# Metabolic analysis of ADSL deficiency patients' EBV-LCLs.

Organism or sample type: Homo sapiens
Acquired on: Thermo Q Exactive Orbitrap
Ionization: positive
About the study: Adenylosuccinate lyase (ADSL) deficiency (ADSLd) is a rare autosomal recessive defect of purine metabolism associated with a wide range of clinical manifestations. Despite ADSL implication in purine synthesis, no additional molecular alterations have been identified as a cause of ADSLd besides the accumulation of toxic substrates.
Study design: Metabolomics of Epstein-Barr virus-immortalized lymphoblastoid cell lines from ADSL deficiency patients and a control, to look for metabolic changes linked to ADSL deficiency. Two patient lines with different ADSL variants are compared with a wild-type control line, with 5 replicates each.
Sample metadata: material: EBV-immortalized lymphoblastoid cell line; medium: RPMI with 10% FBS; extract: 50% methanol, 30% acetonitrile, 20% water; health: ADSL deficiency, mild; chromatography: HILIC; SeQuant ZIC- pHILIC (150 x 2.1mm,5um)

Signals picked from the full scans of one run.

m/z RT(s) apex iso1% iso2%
242.642 767 2.5e6 22 -
265.112 769 2.5e6 12 5
146.980 773 2.6e6 - -
171.113 774 7.8e6 - -
166.098 774 2.4e6 - -
621.319 783 1.4e6 - -
710.078 785 3.0e6 - -
212.091 785 9.9e5 - -
508.003 786 4.1e6 13 4
828.423 786 1.2e6 - -
709.648 786 9.7e5 46 -
146.980 787 2.2e6 - -
828.089 787 1.8e6 - -
828.256 788 1.7e6 - -
710.364 788 1.5e6 - -
709.934 790 3.5e6 - -
710.221 790 2.5e6 - -
709.791 790 2.4e6 - -
146.980 791 2.1e6 - -
136.062 792 7.1e6 6 -
827.922 795 1.3e6 - -
621.444 795 1.2e6 - -
247.094 795 1.0e6 12 -
621.193 800 9.5e5 - -
146.980 810 2.3e6 - -
166.098 810 2.2e6 - -
171.113 811 7.2e6 - -
171.113 818 6.5e6 - -
203.150 818 5.7e6 8 -
164.128 818 1.1e6 9 -
160.076 820 2.4e6 - -
171.113 827 6.9e6 - -
160.076 827 3.5e6 - -
171.113 832 7.6e6 - -
234.077 832 5.9e6 7 -
160.076 832 3.9e6 12 -
146.980 832 2.4e6 - -
177.102 832 1.4e6 11 -
171.113 835 6.3e6 - -
185.129 844 9.4e5 12 -
369.250 846 1.1e6 17 -
189.160 847 3.2e6 11 -
171.113 853 6.6e6 - -
146.980 855 2.3e6 - -
171.113 867 6.4e6 - -
133.097 869 2.3e6 6 -
116.071 869 2.0e6 5 -
161.128 878 3.5e6 7 -
188.176 884 1.2e6 - -
322.077 890 9.8e5 14 -
171.113 899 6.1e6 - -
246.181 900 1.8e6 13 -
171.113 916 6.6e6 - -
144.982 916 5.9e6 - -
146.980 916 2.7e6 - -
157.170 916 1.5e6 - -
147.113 925 1.2e6 8 -
175.119 937 2.4e7 - -
171.113 946 5.8e6 - -
175.119 947 1.0e8 7 -
386.207 949 2.3e6 14 -
176.116 949 1.6e6 6 -
171.113 975 6.0e6 - -
139.018 975 3.0e6 - -
171.113 1002 5.8e6 - -
171.113 1024 5.6e6 - -
171.113 1036 5.6e6 - -
139.018 1043 2.8e6 - -
171.113 1050 5.6e6 - -
114.091 1059 1.2e6 - -
168.946 1081 1.1e7 - -
309.204 1086 9.6e5 20 -
402.883 1087 1.9e6 - -
526.883 1087 1.7e6 8 5
464.883 1087 1.3e6 8 -
83.060 1087 1.3e6 - -
105.042 1087 1.2e6 - -
168.946 1088 1.9e7 1 1
274.910 1088 8.0e6 2 1
296.918 1088 5.1e6 4 2
318.900 1088 4.9e6 4 2
252.928 1088 2.7e6 3 3
380.900 1088 2.7e6 5 4
106.972 1088 1.6e6 - -
212.936 1088 1.6e6 - -
380.875 1088 1.1e6 - -
274.936 1088 1.1e6 3 -
548.865 1088 1.0e6 8 -
358.918 1088 1.0e6 7 -
128.954 1089 9.9e7 1 1
234.918 1089 1.7e7 2 1
340.882 1089 2.5e6 4 -
208.939 1089 2.2e6 - -
250.892 1094 2.3e6 - -
290.884 1094 1.0e6 - -
144.928 1097 1.6e7 1 7
184.920 1097 3.1e6 - -
266.866 1100 9.4e5 - -
78.956 1102 2.3e6 - -
200.894 1102 1.5e6 - -
160.901 1105 9.4e6 1 14
176.875 1106 3.8e6 - -
94.930 1106 3.3e6 - -
250.051 1107 4.0e6 7 7
171.113 1133 5.2e6 - -
171.113 1138 5.0e6 - -
171.113 1142 5.1e6 - -
171.113 1154 5.6e6 - -
144.982 1154 3.2e6 - -
189.123 1156 1.1e6 9 -
114.091 1156 1.1e6 - -
171.113 1182 5.5e6 - -
89.107 1182 1.8e6 5 -
114.091 1182 1.1e6 - -
72.081 1193 1.1e6 - -
171.113 1200 5.5e6 - -
171.113 1208 5.6e6 - -
139.018 1208 2.9e6 - -
97.991 1208 9.7e5 - -
72.081 1212 9.3e5 - -
171.113 1217 5.5e6 - -
234.077 1235 6.1e6 7 -
171.113 1242 5.3e6 - -
304.248 1256 5.9e6 - -
171.113 1256 5.8e6 - -
287.222 1258 1.8e6 - -
305.252 1260 1.1e6 12 -
171.113 1269 6.5e6 - -
276.196 1274 1.3e6 22 -
171.113 1283 6.1e6 - -
166.098 1314 2.0e6 - -
146.980 1315 3.8e6 - -
166.098 1317 2.1e6 - -
171.113 1328 5.5e6 - -
166.098 1328 2.2e6 - -
146.980 1331 3.0e6 - -
146.980 1339 3.4e6 - -
166.098 1343 2.5e6 - -
146.980 1349 3.6e6 - -
166.098 1353 2.8e6 - -
143.082 1362 2.1e6 - -
171.113 1403 6.3e6 - -
228.269 1422 1.6e6 15 -
304.300 1426 2.1e6 - -
166.098 1443 4.0e6 - -
104.071 1447 3.1e6 - -
101.071 1458 7.0e6 - -
83.060 1464 5.3e6 - -
146.980 1470 3.5e6 - -
171.113 1471 6.3e6 - -
166.098 1471 4.4e6 - -
143.082 1471 3.3e6 - -
165.114 1471 2.5e6 - -
171.113 1475 6.0e6 - -
166.097 1475 4.2e6 - -
146.980 1475 3.0e6 - -
171.113 1497 6.0e6 - -
